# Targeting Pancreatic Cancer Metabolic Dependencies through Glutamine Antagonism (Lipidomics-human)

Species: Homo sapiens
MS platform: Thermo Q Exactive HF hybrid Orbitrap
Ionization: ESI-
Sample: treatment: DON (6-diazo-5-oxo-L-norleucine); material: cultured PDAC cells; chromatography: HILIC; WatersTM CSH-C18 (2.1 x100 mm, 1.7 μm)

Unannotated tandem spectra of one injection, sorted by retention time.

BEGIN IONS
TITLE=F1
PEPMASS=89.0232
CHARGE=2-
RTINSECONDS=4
56.442 4
57.174 3
67.483 3
77.707 6
77.712 4
77.719 7
77.724 8
77.729 14
77.735 8
77.756 17
77.764 14
77.769 8
77.778 5
89.023 100
93.481 4
END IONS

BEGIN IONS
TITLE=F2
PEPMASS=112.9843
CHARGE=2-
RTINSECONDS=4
68.995 100
77.723 6
77.729 4
77.734 5
77.755 10
77.759 5
77.763 3
77.769 5
112.984 7
121.433 8
121.455 10
121.477 3
121.494 12
121.504 4
121.521 5
END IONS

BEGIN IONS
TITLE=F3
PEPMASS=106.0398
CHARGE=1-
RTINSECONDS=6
56.942 21
65.013 18
66.079 16
95.039 18
106.040 100
END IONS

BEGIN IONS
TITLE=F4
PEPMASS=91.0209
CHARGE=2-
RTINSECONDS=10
59.966 14
74.990 100
75.961 6
77.756 3
91.021 14
93.000 67
END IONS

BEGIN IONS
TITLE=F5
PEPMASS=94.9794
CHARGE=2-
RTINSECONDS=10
76.969 100
77.721 4
77.732 6
77.753 5
77.767 4
94.979 40
END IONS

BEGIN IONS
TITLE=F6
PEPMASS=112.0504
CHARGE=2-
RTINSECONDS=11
77.709 1
77.720 2
77.732 3
77.752 2
77.758 2
77.761 1
77.766 2
93.484 1
112.050 100
121.408 1
121.431 2
121.444 1
121.452 4
121.475 3
121.492 3
121.502 1
121.509 1
121.519 2
END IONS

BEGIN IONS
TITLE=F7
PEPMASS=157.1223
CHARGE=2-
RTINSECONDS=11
77.710 2
77.722 4
77.734 4
77.754 5
77.764 3
77.779 1
77.788 2
90.970 1
121.427 2
121.436 1
121.449 6
121.472 3
121.490 3
121.501 3
121.508 2
121.519 3
130.040 2
157.122 100
END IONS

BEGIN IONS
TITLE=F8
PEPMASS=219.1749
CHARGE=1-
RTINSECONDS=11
133.064 11
213.032 4
213.051 4
215.999 2
219.175 100
END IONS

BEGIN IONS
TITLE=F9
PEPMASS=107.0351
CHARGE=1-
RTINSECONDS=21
64.005 5
65.013 100
66.009 10
107.035 92
END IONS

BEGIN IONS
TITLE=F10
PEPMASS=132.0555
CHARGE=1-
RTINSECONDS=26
65.014 13
67.029 70
81.045 19
84.022 10
91.029 100
105.045 31
132.056 76
END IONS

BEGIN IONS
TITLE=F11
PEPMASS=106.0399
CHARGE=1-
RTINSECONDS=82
64.018 15
65.013 19
106.040 100
END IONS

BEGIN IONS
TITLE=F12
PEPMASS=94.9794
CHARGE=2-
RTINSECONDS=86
76.969 100
77.749 4
77.760 4
94.979 37
END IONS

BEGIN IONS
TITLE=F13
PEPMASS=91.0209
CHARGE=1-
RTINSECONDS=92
50.002 3
59.966 16
74.990 100
75.961 6
91.021 9
END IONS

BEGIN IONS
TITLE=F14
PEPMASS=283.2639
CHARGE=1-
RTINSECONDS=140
77.710 3
77.721 5
77.731 10
77.756 7
77.764 7
77.769 3
121.407 3
121.428 7
121.448 12
121.458 4
121.470 8
121.480 4
121.495 12
121.505 3
211.591 4
211.615 4
283.264 100
END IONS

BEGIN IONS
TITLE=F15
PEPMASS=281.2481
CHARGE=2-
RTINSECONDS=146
77.709 2
77.717 2
77.730 4
77.746 2
77.750 1
77.755 4
77.761 2
77.765 3
121.429 4
121.455 4
121.469 2
121.483 3
121.491 3
121.503 4
121.521 2
211.585 2
211.608 2
281.248 100
END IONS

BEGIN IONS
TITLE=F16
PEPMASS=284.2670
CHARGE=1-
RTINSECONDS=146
77.706 2
77.721 3
77.730 6
77.735 2
77.753 6
77.764 5
86.965 1
93.662 1
121.403 1
121.422 2
121.432 3
121.451 7
121.470 4
121.479 1
121.493 8
121.518 3
212.142 5
284.267 100
END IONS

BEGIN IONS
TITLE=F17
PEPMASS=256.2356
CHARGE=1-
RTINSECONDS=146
86.965 2
100.080 2
212.130 5
256.236 100
END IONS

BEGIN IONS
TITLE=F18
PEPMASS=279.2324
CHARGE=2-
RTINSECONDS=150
77.711 2
77.722 3
77.732 5
77.737 2
77.750 2
77.756 3
77.764 3
77.769 2
121.432 3
121.452 6
121.472 3
121.482 2
121.488 2
121.498 5
121.514 2
121.524 2
211.686 3
279.233 100
END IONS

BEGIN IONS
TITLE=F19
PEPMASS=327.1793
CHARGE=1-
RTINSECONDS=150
81.952 3
119.049 8
120.052 2
183.012 5
184.015 9
185.006 29
194.240 1
199.023 3
327.183 100
END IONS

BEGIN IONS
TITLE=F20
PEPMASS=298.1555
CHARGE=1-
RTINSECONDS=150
79.956 2
110.115 1
119.049 4
120.052 2
155.847 1
183.011 21
184.014 23
211.126 7
276.051 1
296.259 12
298.156 100
END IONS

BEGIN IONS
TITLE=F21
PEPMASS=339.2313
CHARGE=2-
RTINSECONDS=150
77.732 4
79.956 8
119.049 20
121.451 4
121.473 3
121.499 4
163.112 9
183.011 100
197.027 6
END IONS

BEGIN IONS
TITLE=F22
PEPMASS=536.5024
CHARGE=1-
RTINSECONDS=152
113.057 8
209.108 71
215.904 8
237.222 29
254.249 14
255.234 12
280.264 61
338.080 8
454.459 8
485.722 14
485.910 21
488.482 10
536.503 100
END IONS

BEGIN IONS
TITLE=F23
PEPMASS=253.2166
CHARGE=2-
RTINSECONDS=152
77.708 3
77.717 4
77.722 4
77.732 10
77.754 11
77.761 4
77.767 5
121.407 4
121.427 7
121.445 9
121.455 5
121.475 6
121.489 7
121.499 6
121.513 7
121.522 4
212.833 5
253.217 100
END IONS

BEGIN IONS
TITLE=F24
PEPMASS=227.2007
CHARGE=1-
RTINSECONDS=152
53.064 2
140.095 2
195.014 2
212.837 7
227.201 100
END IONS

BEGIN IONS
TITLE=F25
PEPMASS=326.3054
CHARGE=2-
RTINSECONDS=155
77.717 5
77.731 6
77.749 5
77.755 4
77.765 4
79.956 12
119.049 17
120.053 13
121.427 4
121.453 5
121.468 6
121.488 8
183.011 77
184.014 66
197.027 5
211.644 5
324.290 25
326.305 100
END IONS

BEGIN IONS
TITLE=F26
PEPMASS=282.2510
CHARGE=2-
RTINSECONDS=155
77.719 5
77.729 9
77.734 4
77.751 9
77.756 3
77.763 7
77.768 3
121.428 6
121.448 12
121.456 3
121.465 6
121.477 3
121.490 11
121.499 3
121.514 5
211.369 6
282.252 100
301.854 3
END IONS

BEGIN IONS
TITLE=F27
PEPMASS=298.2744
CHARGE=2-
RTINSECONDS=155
77.716 4
77.727 6
77.753 5
77.762 4
119.049 4
120.052 4
121.441 4
121.452 4
121.475 3
121.492 8
121.500 3
183.012 24
184.014 23
214.008 3
254.249 3
268.265 5
296.259 35
298.275 100
END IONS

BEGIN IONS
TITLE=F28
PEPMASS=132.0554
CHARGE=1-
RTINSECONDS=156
65.013 30
67.029 68
91.029 68
105.045 24
132.056 100
END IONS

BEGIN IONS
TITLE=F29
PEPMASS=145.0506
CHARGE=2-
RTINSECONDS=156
77.705 16
77.716 49
77.728 67
77.749 48
77.755 30
77.764 53
77.773 24
98.667 16
118.040 64
121.424 47
121.446 100
121.460 21
121.470 58
121.488 77
121.507 26
121.517 33
121.535 18
145.050 28
END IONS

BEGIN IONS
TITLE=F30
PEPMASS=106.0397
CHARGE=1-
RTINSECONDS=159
64.018 13
65.013 16
106.040 100
END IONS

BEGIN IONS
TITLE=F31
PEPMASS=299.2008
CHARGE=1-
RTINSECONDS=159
53.969 1
53.994 1
119.049 2
184.015 2
185.006 5
187.022 1
210.754 5
269.268 1
297.263 7
299.201 100
END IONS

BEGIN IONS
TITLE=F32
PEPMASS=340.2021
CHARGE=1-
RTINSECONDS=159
53.900 1
75.038 1
79.956 2
119.049 5
120.052 4
163.111 2
164.116 2
183.011 24
184.015 17
210.753 6
298.976 1
340.202 100
END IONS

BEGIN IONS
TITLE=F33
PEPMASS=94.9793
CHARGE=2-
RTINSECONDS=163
76.969 100
77.729 5
77.750 4
77.762 3
94.979 36
END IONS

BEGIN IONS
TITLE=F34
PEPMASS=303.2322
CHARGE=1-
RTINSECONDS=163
108.039 2
210.925 4
210.950 6
303.233 100
END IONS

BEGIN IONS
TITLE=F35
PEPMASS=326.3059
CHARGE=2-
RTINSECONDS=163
77.720 6
77.733 7
77.746 6
77.755 7
79.956 6
119.049 11
120.053 7
121.429 5
121.454 8
121.467 5
121.481 8
121.498 7
183.011 44
184.015 39
210.933 9
296.296 5
324.290 27
326.306 100
END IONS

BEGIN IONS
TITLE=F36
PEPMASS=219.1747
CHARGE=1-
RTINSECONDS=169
86.964 2
90.862 2
133.064 18
139.184 2
147.081 3
170.868 3
213.049 4
213.073 5
219.175 100
END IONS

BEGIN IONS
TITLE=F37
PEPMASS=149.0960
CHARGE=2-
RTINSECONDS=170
77.707 3
77.716 2
77.721 3
77.729 6
77.750 3
77.756 6
77.761 2
77.767 5
106.040 2
121.425 4
121.442 3
121.453 8
121.470 5
121.492 8
121.503 2
121.514 4
133.065 3
149.096 100
END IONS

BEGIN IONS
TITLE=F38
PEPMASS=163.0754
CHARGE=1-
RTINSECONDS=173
121.029 4
148.052 100
163.075 7
END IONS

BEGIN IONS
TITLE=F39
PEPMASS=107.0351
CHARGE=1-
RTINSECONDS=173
65.013 100
66.009 10
107.035 93
END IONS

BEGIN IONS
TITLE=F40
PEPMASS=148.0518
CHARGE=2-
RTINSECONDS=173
77.706 6
77.716 7
77.726 6
77.731 12
77.749 6
77.754 14
77.761 5
77.774 4
121.028 22
121.403 5
121.422 8
121.441 10
121.452 13
121.472 12
121.486 8
121.497 11
121.511 6
148.052 100
END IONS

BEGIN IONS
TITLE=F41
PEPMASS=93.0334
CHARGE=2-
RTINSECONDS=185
50.283 1
60.268 1
61.636 1
62.728 1
65.013 2
65.038 5
74.990 2
76.986 2
77.707 3
77.719 5
77.731 8
77.735 2
77.752 6
77.757 3
77.766 4
77.786 1
87.730 1
93.033 100
END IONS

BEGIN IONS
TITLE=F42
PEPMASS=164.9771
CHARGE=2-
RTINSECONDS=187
62.963 4
77.729 3
78.958 100
121.449 5
121.491 4
130.989 5
164.977 39
END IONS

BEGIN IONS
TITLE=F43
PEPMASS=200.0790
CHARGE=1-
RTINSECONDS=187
64.029 2
93.033 30
94.037 28
158.072 2
200.079 100
END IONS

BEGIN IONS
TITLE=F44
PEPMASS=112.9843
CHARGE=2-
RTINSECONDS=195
68.995 100
112.984 3
END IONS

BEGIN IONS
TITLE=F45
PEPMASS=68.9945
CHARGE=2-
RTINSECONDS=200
68.995 100
77.720 1
77.729 1
77.734 1
77.754 2
77.766 1
END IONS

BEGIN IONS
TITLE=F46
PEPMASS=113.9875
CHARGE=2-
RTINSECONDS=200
68.995 100
69.998 96
77.708 11
77.722 19
77.730 22
77.735 8
77.750 11
77.755 29
77.766 18
93.484 7
121.409 7
121.426 14
121.453 38
121.470 19
121.482 10
121.492 31
121.502 12
121.514 13
END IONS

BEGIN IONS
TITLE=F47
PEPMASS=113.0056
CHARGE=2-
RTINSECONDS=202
68.995 100
END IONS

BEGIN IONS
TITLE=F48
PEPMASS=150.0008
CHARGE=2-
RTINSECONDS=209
77.709 1
77.718 1
77.723 1
77.731 3
77.751 2
77.762 2
77.768 1
121.408 1
121.425 1
121.435 1
121.451 4
121.468 1
121.478 1
121.490 2
121.512 1
121.521 1
122.006 1
150.001 100
END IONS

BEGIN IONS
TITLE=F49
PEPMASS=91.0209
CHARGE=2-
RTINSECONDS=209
50.002 3
59.966 17
74.990 100
75.961 8
77.720 6
77.728 3
77.734 3
77.753 8
77.764 6
91.021 8
93.000 71
END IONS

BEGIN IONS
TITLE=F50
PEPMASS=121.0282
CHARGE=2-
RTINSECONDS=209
51.598 2
77.710 2
77.718 3
77.723 5
77.731 7
77.755 7
77.766 6
77.777 3
92.026 3
93.033 3
95.013 2
98.455 2
105.378 2
108.020 4
121.028 100
135.309 2
END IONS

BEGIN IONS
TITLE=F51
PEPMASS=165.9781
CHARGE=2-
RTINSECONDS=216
57.974 10
77.709 1
77.723 2
77.731 2
77.757 2
77.768 2
79.956 17
80.964 1
102.034 1
121.432 1
121.448 2
121.459 1
121.476 2
121.488 1
121.499 3
121.520 2
134.006 19
165.978 100
END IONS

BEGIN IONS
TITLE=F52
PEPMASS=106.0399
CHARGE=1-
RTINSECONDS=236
56.970 2
64.018 17
65.013 21
106.040 100
END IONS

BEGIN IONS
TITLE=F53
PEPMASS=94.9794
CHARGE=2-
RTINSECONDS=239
76.969 100
77.731 3
77.754 4
94.979 35
END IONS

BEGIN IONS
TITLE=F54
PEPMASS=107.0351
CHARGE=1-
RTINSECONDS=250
65.013 100
66.008 12
77.720 12
77.730 11
77.735 7
77.740 6
77.745 5
77.749 4
77.752 6
77.757 12
77.763 5
77.769 8
93.478 4
107.035 96
END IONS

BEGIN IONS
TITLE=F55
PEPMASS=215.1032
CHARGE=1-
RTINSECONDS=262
79.089 6
86.964 6
130.086 52
143.118 100
171.114 10
213.168 7
213.188 11
215.103 55
END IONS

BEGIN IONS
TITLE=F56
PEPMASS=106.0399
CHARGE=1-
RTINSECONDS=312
64.018 16
65.013 16
86.965 3
106.040 100
END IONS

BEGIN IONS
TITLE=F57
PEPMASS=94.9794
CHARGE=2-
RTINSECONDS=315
76.969 100
94.979 36
END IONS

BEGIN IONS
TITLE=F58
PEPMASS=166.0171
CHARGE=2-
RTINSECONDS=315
77.731 2
77.756 4
79.956 60
80.964 3
121.432 2
121.454 4
121.476 3
121.493 2
121.503 2
121.520 2
166.017 100
END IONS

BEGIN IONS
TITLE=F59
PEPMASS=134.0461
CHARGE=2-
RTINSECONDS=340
77.710 3
77.721 6
77.733 10
77.745 2
77.754 6
77.763 5
77.769 6
92.024 8
107.035 32
121.428 3
121.437 2
121.450 8
121.461 3
121.473 6
121.491 5
121.502 7
121.520 4
134.046 100
END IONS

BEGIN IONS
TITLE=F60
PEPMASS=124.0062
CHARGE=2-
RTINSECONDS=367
77.722 5
77.731 3
77.737 8
77.746 4
77.753 4
77.757 10
77.765 4
77.770 7
79.956 100
80.964 5
121.433 5
121.450 6
121.461 5
121.479 8
121.492 4
121.503 11
121.526 4
124.006 46
END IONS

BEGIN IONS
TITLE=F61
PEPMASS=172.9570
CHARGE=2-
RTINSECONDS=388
76.969 7
77.721 3
77.755 5
77.767 4
121.448 4
121.476 4
121.499 5
154.946 100
172.957 11
END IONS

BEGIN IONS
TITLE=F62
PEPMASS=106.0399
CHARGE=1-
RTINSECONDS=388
65.013 11
77.710 12
77.718 13
77.724 9
77.728 6
77.732 31
77.753 12
77.758 18
77.764 12
77.769 11
93.471 7
106.040 100
END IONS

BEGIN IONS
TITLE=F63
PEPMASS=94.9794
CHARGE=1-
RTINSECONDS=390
76.969 100
94.979 38
END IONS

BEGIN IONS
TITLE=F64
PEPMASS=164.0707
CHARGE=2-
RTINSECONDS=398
72.008 22
77.724 6
77.731 3
77.737 7
77.750 4
77.759 7
77.769 6
121.433 5
121.458 10
121.471 4
121.483 6
121.500 10
121.520 6
147.044 100
164.071 67
END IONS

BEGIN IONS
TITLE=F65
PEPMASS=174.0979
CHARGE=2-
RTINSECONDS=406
75.012 31
77.710 4
77.719 4
77.724 4
77.733 11
77.752 5
77.758 7
77.769 5
121.427 4
121.436 3
121.453 13
121.470 5
121.480 7
121.491 7
121.503 8
155.946 9
156.074 100
174.098 82
END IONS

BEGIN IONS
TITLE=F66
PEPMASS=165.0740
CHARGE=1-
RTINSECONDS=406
72.008 16
73.011 5
147.044 3
148.047 100
165.074 71
END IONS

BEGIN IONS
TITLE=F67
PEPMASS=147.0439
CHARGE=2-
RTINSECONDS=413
61.987 28
77.710 25
77.722 76
77.734 100
77.741 20
77.746 25
77.757 80
77.766 79
89.937 20
121.433 42
121.448 42
121.458 83
121.472 77
121.482 37
121.491 52
121.502 80
121.521 53
147.045 53
END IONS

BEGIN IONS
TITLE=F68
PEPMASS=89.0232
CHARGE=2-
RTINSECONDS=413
51.795 7
69.786 9
71.012 7
76.396 7
77.697 9
77.711 11
77.719 21
77.724 16
77.732 44
77.736 7
77.747 11
77.756 40
77.767 23
77.777 12
79.878 7
89.023 100
93.475 10
106.537 8
END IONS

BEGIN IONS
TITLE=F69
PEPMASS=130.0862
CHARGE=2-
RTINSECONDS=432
77.720 7
77.734 16
77.746 8
77.756 20
77.766 9
93.477 4
121.410 5
121.427 4
121.435 7
121.449 10
121.460 8
121.476 15
121.485 5
121.495 16
121.505 6
121.516 5
121.524 7
130.086 100
END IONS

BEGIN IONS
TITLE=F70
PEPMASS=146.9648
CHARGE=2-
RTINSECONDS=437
61.987 100
77.712 5
77.722 9
77.732 10
77.737 5
77.755 15
77.768 10
121.436 7
121.454 16
121.476 10
121.501 16
121.516 6
121.526 4
141.719 3
END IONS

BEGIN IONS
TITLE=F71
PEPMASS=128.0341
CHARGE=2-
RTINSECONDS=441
77.699 4
77.710 6
77.720 11
77.731 18
77.756 22
77.760 8
77.768 11
77.777 6
86.961 4
93.479 4
121.426 7
121.435 9
121.456 21
121.478 12
121.492 14
121.503 9
121.519 13
128.034 100
END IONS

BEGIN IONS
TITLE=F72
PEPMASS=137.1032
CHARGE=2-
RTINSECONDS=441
77.719 5
77.724 12
77.733 21
77.745 6
77.753 9
77.758 14
77.765 17
77.770 6
121.410 6
121.430 15
121.450 23
121.461 8
121.471 12
121.481 9
121.497 27
121.506 6
121.522 12
137.103 100
END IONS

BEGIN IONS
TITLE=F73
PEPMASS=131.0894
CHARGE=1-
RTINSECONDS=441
76.080 9
83.938 9
89.013 11
131.090 100
END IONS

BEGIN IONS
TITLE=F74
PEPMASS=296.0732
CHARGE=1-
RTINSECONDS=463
54.003 5
61.987 100
77.712 8
77.722 16
77.731 14
77.737 6
77.753 8
77.758 12
77.765 10
77.771 7
121.406 5
121.434 13
121.454 23
121.472 7
121.495 23
121.519 14
211.382 14
211.407 7
END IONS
